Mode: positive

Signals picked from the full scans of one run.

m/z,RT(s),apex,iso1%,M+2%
344.879,151,1.7e5,-,-
298.044,151,6.2e4,-,-
362.889,151,3.0e4,-,-
349.184,154,4.1e5,11,1
327.204,154,2.1e5,12,2
344.227,154,1.5e5,12,2
365.158,154,3.2e4,15,-
316.212,157,2.5e5,13,2
393.208,160,2.6e5,12,2
388.253,160,2.4e5,14,2
371.228,160,1.0e5,13,2
291.147,162,3.1e6,19,1
291.454,162,8.8e4,20,4
261.097,162,4.5e4,13,-
275.114,162,4.0e4,25,-
777.884,162,3.3e4,48,-
432.282,165,2.1e5,16,2
437.235,165,1.6e5,14,2
415.253,165,4.0e4,16,-
599.389,166,4.8e4,28,5
609.295,168,2.9e4,33,-
476.308,170,1.5e5,17,3
481.261,170,8.3e4,16,4
235.181,171,1.2e5,13,1
565.603,172,3.0e4,95,-
520.332,174,7.8e4,18,-
525.287,175,3.8e4,18,-
400.243,177,5.7e4,62,-
599.855,177,3.6e4,60,-
564.359,178,4.3e4,19,4
214.920,181,9.4e5,4,-
84.960,181,8.5e5,-,-
474.840,181,2.0e5,-,-
186.925,181,1.8e5,-,-
344.879,181,1.6e5,-,-
305.161,181,2.8e4,16,-
125.987,182,1.8e5,-,-
258.215,185,5.0e4,34,-
515.419,185,2.8e4,28,5
243.206,187,2.8e4,15,-
